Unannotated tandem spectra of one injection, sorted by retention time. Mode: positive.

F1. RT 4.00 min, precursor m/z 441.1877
# mz  RA
105.0339  999
127.1088  960
183.0613  999
233.1561  922
301.1072  922
303.1184  922
366.1263  922
383.1885  960
396.1828  999
407.2458  999

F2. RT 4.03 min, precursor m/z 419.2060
# mz  RA
172.1105  100
213.1086  248
214.1150  100
227.1252  399
231.1221  299
245.1357  254
261.1064  103
383.2019  385
401.2148  999
402.2211  156

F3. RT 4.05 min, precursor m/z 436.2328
# mz  RA
213.1080  421
227.1248  320
228.1282  115
231.1200  163
232.1226  143
245.1374  312
246.1376  129
383.2059  229
401.2156  999
402.2205  135

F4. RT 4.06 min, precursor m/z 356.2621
# mz  RA
121.0849  500
123.1148  749
163.0746  999
181.0812  522
189.9820  545
214.1208  567
223.0909  658
244.0978  817
295.0842  545
338.1976  885

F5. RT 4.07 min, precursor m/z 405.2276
# mz  RA
126.0954  136
171.0990  202
189.1101  157
217.1426  658
227.1279  273
245.1352  564
246.1387  169
369.2265  315
387.2364  999
388.2382  355

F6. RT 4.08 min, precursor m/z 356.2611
# mz  RA
105.0310  999
123.1149  365
153.0888  365
170.9796  412
171.1070  428
193.1631  365
286.1422  380
291.0467  380
298.0753  380
353.2274  523

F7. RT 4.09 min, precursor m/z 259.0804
# mz  RA
101.0574  391
103.0740  634
143.1050  364
161.1248  337
163.0720  607
163.1551  351
182.1236  391
200.9438  337
212.1984  418
257.2455  999

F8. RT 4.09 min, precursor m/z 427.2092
# mz  RA
95.0593  438
123.0399  456
143.0860  438
165.0858  421
173.0238  526
306.1546  438
353.1938  456
377.2286  508
377.2613  999
395.2439  718

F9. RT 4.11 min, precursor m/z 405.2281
# mz  RA
125.0953  66
171.0989  121
189.1103  78
217.1417  292
227.1279  247
245.1368  340
369.2246  235
387.2363  999
388.2392  278
389.2386  104

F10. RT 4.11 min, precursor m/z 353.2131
# mz  RA
116.0520  321
130.9843  284
201.9880  296
205.1537  308
217.0743  296
232.1189  296
257.0889  284
318.2101  308
334.1443  321
351.2127  999

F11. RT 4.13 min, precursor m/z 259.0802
# mz  RA
101.0595  252
105.0392  294
111.0760  263
135.1167  399
141.1237  273
153.1257  242
164.0733  305
199.1699  578
233.2047  284
257.2473  999

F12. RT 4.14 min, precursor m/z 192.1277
# mz  RA
105.0321  257
119.0478  999
120.0524  247
123.0884  247
131.9485  228
133.0998  247
148.0633  247
177.0958  257
180.0741  277
190.1248  376

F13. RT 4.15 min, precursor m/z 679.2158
# mz  RA
137.0602  67
337.1028  781
338.1020  90
365.1325  999
365.1942  74
366.1352  386
367.1336  67
367.1571  72
414.4859  69
676.3611  72

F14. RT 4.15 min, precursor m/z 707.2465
# mz  RA
117.0737  70
163.0739  82
230.0758  73
247.1422  70
308.1651  73
344.1542  93
365.1344  999
366.1367  280
367.1602  181
489.7931  82

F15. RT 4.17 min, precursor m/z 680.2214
# mz  RA
337.1029  538
338.1057  105
365.1350  999
366.1364  303
395.2216  42
677.3890  35

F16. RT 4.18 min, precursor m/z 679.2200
# mz  RA
157.1048  86
252.1590  78
337.1027  710
338.1126  95
365.1345  999
366.1397  384
367.1446  92
439.7488  83
494.8089  86
677.3905  89

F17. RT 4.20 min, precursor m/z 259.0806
# mz  RA
103.0769  390
123.1172  195
137.0626  195
164.0770  325
169.0587  195
187.0233  203
203.1907  195
221.1207  244
256.0444  219
257.2473  999

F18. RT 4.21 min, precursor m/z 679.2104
# mz  RA
105.0718  50
111.0818  54
149.1273  54
173.1311  50
286.1793  75
337.1031  661
338.1067  146
365.1344  999
366.1349  267
439.2728  63

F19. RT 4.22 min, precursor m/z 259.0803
# mz  RA
97.0618  173
105.0311  173
115.0518  180
145.1194  250
164.0754  243
219.2154  187
243.2385  194
255.0465  187
257.2446  999
257.2685  257

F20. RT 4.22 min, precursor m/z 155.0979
# mz  RA
95.0846  68
97.0273  81
107.0436  88
109.0643  101
109.0996  999
110.1028  195
119.0826  71
131.9714  78
137.0960  422
138.0955  123

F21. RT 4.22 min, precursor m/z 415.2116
# mz  RA
125.0924  618
171.0985  442
210.0896  197
227.1264  455
228.1341  217
255.1618  204
259.0935  999
349.1085  190
398.2209  217
413.2726  224

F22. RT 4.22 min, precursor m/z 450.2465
# mz  RA
125.0945  72
139.0482  40
189.1073  69
227.1259  524
228.1299  46
245.1372  999
246.1382  64
397.2199  139
415.2288  546
416.2366  76

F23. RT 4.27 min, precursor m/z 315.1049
# mz  RA
105.0324  451
106.0385  61
107.0493  115
134.0579  63
149.0578  999
150.0614  73
188.0769  66
189.1291  71
236.1008  71
283.1684  210

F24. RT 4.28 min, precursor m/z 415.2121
# mz  RA
97.0996  289
107.0825  193
116.0519  211
125.0938  512
171.0999  409
172.1110  217
190.1147  361
227.1256  999
228.1301  301
397.2185  379

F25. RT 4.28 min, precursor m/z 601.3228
# mz  RA
107.0473  497
108.0528  116
133.0630  108
147.0824  111
189.1264  240
190.1257  124
261.1054  111
283.1679  999
284.1740  188
365.1337  248

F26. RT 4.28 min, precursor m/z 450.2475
# mz  RA
125.0958  75
227.1259  662
228.1311  99
245.1362  559
246.1414  69
397.2201  303
398.2237  46
415.2298  999
416.2337  270
417.2336  64

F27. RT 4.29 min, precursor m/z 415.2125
# mz  RA
125.0943  222
143.1060  117
171.0998  430
172.1106  111
189.1100  257
227.1268  999
228.1311  245
235.1303  102
264.1143  123
397.2195  584

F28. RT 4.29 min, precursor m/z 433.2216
# mz  RA
171.1012  149
189.1105  86
227.1268  935
228.1288  107
245.1369  553
246.1394  90
397.2214  339
398.2230  99
415.2298  999
416.2349  393

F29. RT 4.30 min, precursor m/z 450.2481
# mz  RA
125.0952  192
171.1006  93
227.1259  686
245.1370  507
246.1352  69
263.1477  71
397.2203  477
398.2230  104
415.2306  999
416.2369  310

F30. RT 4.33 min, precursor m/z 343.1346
# mz  RA
105.0320  395
106.0345  97
123.0422  45
133.1007  47
163.0739  999
164.0778  111
181.1028  51
211.1262  55
277.1770  55
293.2000  68

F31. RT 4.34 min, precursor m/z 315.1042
# mz  RA
105.0325  290
107.0472  96
108.0538  56
133.0619  58
149.0582  999
150.0610  180
171.0941  54
203.0632  52
213.1321  54
214.1375  66

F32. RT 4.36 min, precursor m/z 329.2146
# mz  RA
105.0315  157
139.0787  72
139.1107  101
149.0579  999
157.1199  79
183.1044  94
211.1285  74
286.2802  97
293.2097  146
294.2155  76

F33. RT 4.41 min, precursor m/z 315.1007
# mz  RA
101.0615  73
105.0331  448
137.1092  68
149.0596  999
150.0608  155
177.0920  70
199.0096  79
209.0534  70
277.1373  87
279.1898  96

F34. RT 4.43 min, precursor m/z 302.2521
# mz  RA
103.0922  80
180.0208  93
197.1125  100
201.1834  84
236.2360  122
264.2383  84
266.2449  999
267.2489  170
272.0865  84
286.2835  96

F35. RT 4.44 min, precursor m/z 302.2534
# mz  RA
105.0310  56
113.0587  58
123.0730  58
183.1705  65
200.1983  61
236.2341  190
264.2310  81
266.2456  999
267.2482  187
284.2551  160

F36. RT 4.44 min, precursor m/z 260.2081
# mz  RA
106.0853  999
155.1423  221
155.8389  273
187.1102  273
192.0788  242
199.1669  683
208.1373  242
229.0937  326
254.1264  252
258.2496  252

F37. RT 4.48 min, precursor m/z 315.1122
# mz  RA
94.0636  72
105.0313  423
149.0585  999
150.0603  144
151.0636  78
157.9806  75
177.0909  72
231.0538  63
234.1223  69
297.2074  69

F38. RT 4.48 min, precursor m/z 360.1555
# mz  RA
105.0318  214
163.0740  999
164.0773  102

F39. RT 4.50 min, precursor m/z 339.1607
# mz  RA
105.0677  35
126.9877  38
135.0773  35
219.0618  38
236.1221  38
237.2569  35
277.1867  38
279.1497  38
303.2947  54
337.1021  999

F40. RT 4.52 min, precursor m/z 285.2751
# mz  RA
98.9875  66
103.0753  111
113.0566  106
125.0964  66
189.1199  63
224.0959  61
240.2303  999
241.2328  174
247.0828  104
261.2441  88

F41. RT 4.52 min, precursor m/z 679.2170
# mz  RA
129.0709  46
222.1329  47
337.1034  465
338.1103  147
339.1126  54
353.2760  46
365.1355  999
366.1363  260
367.1427  90
538.2449  46

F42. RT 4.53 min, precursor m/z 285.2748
# mz  RA
88.0766  37
101.0589  39
103.0763  37
139.1115  39
149.1304  39
151.1076  36
238.2441  42
240.2305  999
241.2334  129
243.2250  42

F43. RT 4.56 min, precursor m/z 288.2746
# mz  RA
107.0682  369
110.0698  461
113.0644  430
139.1091  354
209.1369  384
240.2299  645
241.2321  507
267.1245  400
271.2181  369
286.2885  999

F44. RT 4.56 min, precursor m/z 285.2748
# mz  RA
103.0732  159
106.0830  139
109.1025  104
151.0099  131
177.0032  96
218.1066  96
240.2306  999
241.2288  255
247.2251  147
276.1286  107

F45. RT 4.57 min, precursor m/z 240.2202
# mz  RA
105.0318  367
105.0738  130
109.1000  111
129.0528  135
159.0821  116
163.0743  999
164.0803  314
183.1850  135
217.1211  130
225.1447  125

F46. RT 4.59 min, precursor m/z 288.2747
# mz  RA
105.0310  543
106.0843  999
113.0601  554
157.0947  293
220.9579  402
227.0579  423
228.1317  282
254.2491  467
272.2559  771
286.3007  652

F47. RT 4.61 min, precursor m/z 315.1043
# mz  RA
105.0328  389
106.0339  132
107.0497  78
121.0391  92
149.0581  999
150.0631  158
177.0860  86
190.1219  86
231.0479  72
248.2467  81

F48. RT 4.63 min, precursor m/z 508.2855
# mz  RA
111.0417  181
129.0519  126
201.1103  216
273.1678  981
274.1712  144
291.1833  147
401.2153  830
402.2173  190
473.2726  999
474.2756  346

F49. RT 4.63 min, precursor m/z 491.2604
# mz  RA
111.0426  331
183.1048  84
201.1105  262
273.1682  999
274.1692  251
401.2154  881
402.2177  210
403.2155  94
473.2733  674
474.2796  142

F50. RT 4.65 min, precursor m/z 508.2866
# mz  RA
101.0581  105
111.0425  120
129.0524  194
273.1679  981
274.1717  192
291.1754  140
401.2162  999
402.2164  184
473.2707  887
474.2724  441

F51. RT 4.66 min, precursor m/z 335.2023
# mz  RA
106.0351  368
109.8821  242
127.1109  294
149.0589  515
150.0606  999
196.9979  252
228.0986  221
276.1945  242
318.1672  252
333.2038  547

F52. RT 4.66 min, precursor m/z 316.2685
# mz  RA
105.0310  348
149.0587  999
150.0621  236
173.1388  78
251.1873  67
280.2608  182
281.2643  198
290.1615  67
296.0944  67
298.2688  145

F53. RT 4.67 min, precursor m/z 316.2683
# mz  RA
105.0329  309
111.0754  62
149.0580  999
150.0629  95
221.1057  62
223.1265  62
262.1855  65
263.0716  70
279.1929  197
280.2651  130

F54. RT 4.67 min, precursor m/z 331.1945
# mz  RA
105.0004  34
105.0319  187
149.0583  999
150.0626  186
171.0986  138
189.1070  71
261.1836  35
273.1400  35
279.1927  70
295.2227  66

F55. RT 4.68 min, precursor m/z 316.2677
# mz  RA
105.0328  163
149.0588  999
150.0639  166
177.0905  73
250.2479  69
251.2556  69
279.1951  87
280.2628  435
281.2665  125
298.2779  88

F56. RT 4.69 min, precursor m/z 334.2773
# mz  RA
105.0321  522
149.0574  999
150.0610  168
151.0937  76
196.9987  81
279.1921  154
280.2603  95
297.2007  87
298.2764  100
316.2815  485

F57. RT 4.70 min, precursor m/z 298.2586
# mz  RA
137.0934  82
239.2357  90
241.1509  124
250.2511  108
257.2460  608
258.2492  165
263.2490  80
275.2531  179
279.2306  100
280.2610  999

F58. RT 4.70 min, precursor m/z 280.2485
# mz  RA
105.0290  436
121.0303  472
123.0112  454
149.0209  999
215.0606  454
223.1295  545
248.2322  509
250.2489  618
278.1762  618
278.2038  509

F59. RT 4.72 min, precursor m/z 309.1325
# mz  RA
115.0514  347
119.0441  362
137.0581  420
147.0413  347
161.0571  442
178.0739  586
229.0853  413
235.0741  999
255.0983  514
277.1191  739

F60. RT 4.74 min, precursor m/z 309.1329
# mz  RA
107.0471  725
133.0637  999
137.0590  808
161.0596  897
162.0642  781
185.0945  642
229.0850  436
235.0741  969
267.1002  458
277.1213  563

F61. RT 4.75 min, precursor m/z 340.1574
# mz  RA
105.0329  278
163.0723  999
177.0879  721
178.0930  122
201.1108  69
258.2635  72
283.0233  69
337.1007  119
338.1056  694
338.2858  82

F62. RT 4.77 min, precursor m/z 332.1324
# mz  RA
105.0320  275
120.9255  41
123.0819  43
130.0758  41
149.0582  999
150.0621  193
151.0686  41
295.1835  47
298.2919  43
319.0229  43

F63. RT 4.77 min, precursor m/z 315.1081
# mz  RA
105.0327  195
149.0580  999
150.0607  161
195.0997  57
229.9915  61
231.0753  59
243.1145  68
255.1228  57
297.1454  168
299.2541  54

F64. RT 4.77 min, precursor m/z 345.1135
# mz  RA
105.0325  402
106.0358  78
157.0999  115
163.0742  999
163.1273  75
165.0818  75
193.0418  78
240.2313  147
254.2460  171
309.2050  137

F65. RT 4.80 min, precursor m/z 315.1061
# mz  RA
105.0322  283
106.0345  69
149.0582  999
150.0600  133
160.9532  50
226.8872  48
246.9703  48
277.0941  50
281.2141  50
291.0699  50

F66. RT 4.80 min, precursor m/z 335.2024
# mz  RA
105.0320  477
106.0369  321
139.1091  229
149.0604  229
150.0612  999
151.0929  257
192.1228  229
279.2262  229
303.0109  238
333.2000  495

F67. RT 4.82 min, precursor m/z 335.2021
# mz  RA
105.0312  392
106.0345  318
149.0609  999
150.0650  533
157.0824  192
162.0954  185
219.1796  185
249.0034  185
316.2843  185
333.2071  259

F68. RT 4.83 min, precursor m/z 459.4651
# mz  RA
91.0531  66
105.0361  58
209.1195  66
213.1349  75
217.1446  61
230.2456  999
231.2484  119
241.1634  83
245.0837  61
456.3033  66

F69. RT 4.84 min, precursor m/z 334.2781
# mz  RA
105.0321  329
132.9301  63
149.0582  999
150.0597  247
207.0803  66
287.1352  80
298.1681  77
305.1362  66
316.2834  230
332.3130  154

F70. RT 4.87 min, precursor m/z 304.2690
# mz  RA
95.0883  261
113.0564  374
155.1040  261
214.0849  271
238.2569  271
256.2616  514
257.2614  364
268.2614  999
285.2741  327
286.2700  840

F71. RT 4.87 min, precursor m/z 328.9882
# mz  RA
98.9830  930
105.0314  393
149.0585  999
155.1041  137
174.9906  412
176.9866  175
262.1339  111
285.2790  221
286.2786  195
311.1900  103

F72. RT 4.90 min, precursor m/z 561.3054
# mz  RA
213.1093  512
227.1252  555
355.2090  652
369.2253  347
373.2184  390
387.2367  430
401.2147  254
525.3044  387
543.3140  999
544.3153  290

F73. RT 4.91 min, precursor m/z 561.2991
# mz  RA
213.1095  304
227.1254  450
293.2176  197
355.2113  364
373.2210  640
387.2341  471
401.2139  325
525.3082  486
543.3114  999
544.3237  261

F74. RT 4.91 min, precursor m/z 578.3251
# mz  RA
213.1102  271
231.1219  330
337.1050  512
355.2122  241
373.2203  360
387.2395  250
401.2138  322
525.3020  279
543.3127  999
561.3283  292

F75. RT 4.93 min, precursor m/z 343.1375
# mz  RA
105.0320  441
105.0657  52
121.1004  46
162.9166  75
163.0745  999
164.0763  199
174.9908  44
261.2144  50
299.2643  48
309.1956  59

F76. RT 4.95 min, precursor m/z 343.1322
# mz  RA
96.0895  47
105.0323  270
106.0358  49
163.0730  999
163.0993  49
164.0751  161
165.0817  51
209.1195  47
277.1570  47
341.1695  49

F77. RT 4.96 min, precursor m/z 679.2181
# mz  RA
163.0739  53
241.1529  36
334.2133  36
335.2318  36
337.1036  431
338.1052  54
365.1344  999
366.1386  276
367.1456  38
677.3865  63

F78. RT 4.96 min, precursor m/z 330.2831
# mz  RA
105.0306  222
106.0359  49
109.0979  53
149.0585  999
150.0622  86
211.1999  46
264.2675  144
294.2773  778
295.2809  140
312.2894  82

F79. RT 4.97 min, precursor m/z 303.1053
# mz  RA
113.0581  608
125.0527  630
163.0748  999
170.0476  478
181.0867  543
187.1456  500
223.1177  543
251.1055  586
273.1829  565
285.2783  804

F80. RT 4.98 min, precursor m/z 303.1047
# mz  RA
105.0295  491
113.0563  983
121.1090  409
123.0818  409
133.0997  442
150.9878  409
220.1726  426
285.2774  475
301.1343  999
301.2117  442

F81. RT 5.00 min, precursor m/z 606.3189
# mz  RA
125.0944  255
227.1247  756
365.1328  346
383.2043  369
401.2153  999
415.2292  349
553.2991  583
554.2994  299
571.3098  867
572.3111  369

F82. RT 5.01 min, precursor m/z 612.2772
# mz  RA
139.0715  633
143.1057  633
189.1198  658
194.1508  658
267.1453  975
298.2125  658
337.0968  853
423.1996  999
577.3910  633
610.3264  658

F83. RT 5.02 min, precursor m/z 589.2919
# mz  RA
107.0805  251
213.1070  311
227.1261  461
383.2084  396
401.2136  999
415.2303  655
535.2894  243
553.2969  505
571.3089  773
572.3206  380

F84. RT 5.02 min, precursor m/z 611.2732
# mz  RA
189.1061  595
201.1720  595
267.1518  999
311.2018  643
331.2104  643
337.1032  904
404.2444  714
510.3949  643
555.3085  714
609.3173  904

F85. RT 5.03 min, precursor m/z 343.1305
# mz  RA
105.0322  301
153.0912  48
163.0741  999
164.0778  149
171.0939  55
205.1934  67
225.0432  57
231.2019  51
255.1002  51
266.9879  48

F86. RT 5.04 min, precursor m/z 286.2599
# mz  RA
121.1047  57
159.1365  50
214.9965  33
238.2514  157
244.1476  31
250.2511  223
268.2618  999
269.2645  234
270.2628  43
284.2872  33

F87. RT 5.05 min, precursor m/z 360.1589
# mz  RA
105.0322  420
163.0735  999
164.0790  171
165.0807  69
213.0884  44
222.8653  42
279.1962  39
303.1251  59
324.2819  42
340.3546  42

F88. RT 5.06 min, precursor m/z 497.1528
# mz  RA
106.0359  666
215.0199  717
261.0409  666
261.1084  999
281.1384  794
295.1171  666
337.0961  794
361.2691  666
382.0994  666
495.2981  819

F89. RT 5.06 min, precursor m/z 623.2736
# mz  RA
109.0958  581
129.0707  604
163.0841  674
274.9307  604
289.9416  767
349.9693  999
365.1324  930
415.2351  999
585.3306  743
605.4031  720

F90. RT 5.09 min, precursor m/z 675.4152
# mz  RA
105.0326  119
149.0583  125
163.0739  222
227.0590  110
315.1205  125
335.2122  100
337.1024  442
343.1494  177
365.1346  999
366.1360  107

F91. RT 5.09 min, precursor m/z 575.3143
# mz  RA
227.1266  430
245.1372  232
337.1046  170
369.2245  563
387.2365  999
388.2383  402
415.2282  504
416.2347  197
539.3202  440
557.3292  686

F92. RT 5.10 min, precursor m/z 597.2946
# mz  RA
105.0300  161
258.2826  155
287.1184  184
365.1406  178
371.1688  161
410.2267  264
437.2508  207
557.3272  207
559.3385  293
595.3454  999

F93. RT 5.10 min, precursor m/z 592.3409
# mz  RA
227.1256  423
245.1348  242
369.2249  221
387.2357  762
388.2411  240
399.2339  194
415.2294  584
539.3216  442
557.3328  999
575.3423  299

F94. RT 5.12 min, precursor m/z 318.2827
# mz  RA
93.0675  96
105.0310  146
123.1171  178
150.0626  136
252.2639  182
282.2781  546
300.2873  999
301.2894  175
302.3336  107
316.3175  592

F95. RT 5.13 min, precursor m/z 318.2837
# mz  RA
105.0340  193
155.0580  123
177.0885  126
256.2574  149
257.1876  110
270.2752  106
282.2772  733
300.2873  999
301.2907  239
316.3189  985

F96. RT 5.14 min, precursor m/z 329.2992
# mz  RA
99.0429  100
105.0303  211
149.0584  999
268.2589  522
269.2651  219
287.2867  119
293.2104  142
295.2194  173
297.2457  158
315.1217  242

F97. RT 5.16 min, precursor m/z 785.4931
# mz  RA
211.2025  36
268.2622  999
269.2642  180
269.2963  38
371.3247  896
372.3296  206
415.2094  49
438.2016  31
439.1960  35

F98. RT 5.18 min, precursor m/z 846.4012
# mz  RA
107.0837  110
119.0837  443
135.0786  243
337.1055  63
415.2096  999
416.2119  316
432.2356  326
433.2349  63
437.1913  423
438.1926  76

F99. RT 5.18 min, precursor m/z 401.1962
# mz  RA
101.0574  128
109.1062  117
111.0438  148
158.0657  175
175.1039  121
199.0712  101
201.1105  999
255.1601  191
273.1672  288
371.6630  117

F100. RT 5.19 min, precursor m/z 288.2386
# mz  RA
106.0849  999
107.0880  67
227.1993  321
228.2020  61
270.2408  42
270.2762  85

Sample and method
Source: Homo sapiens
MS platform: maXis
Study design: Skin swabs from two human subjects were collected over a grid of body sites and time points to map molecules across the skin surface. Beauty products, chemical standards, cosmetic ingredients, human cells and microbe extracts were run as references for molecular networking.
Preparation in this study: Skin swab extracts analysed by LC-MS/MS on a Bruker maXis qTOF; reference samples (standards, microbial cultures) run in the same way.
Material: skin swab
Dataset: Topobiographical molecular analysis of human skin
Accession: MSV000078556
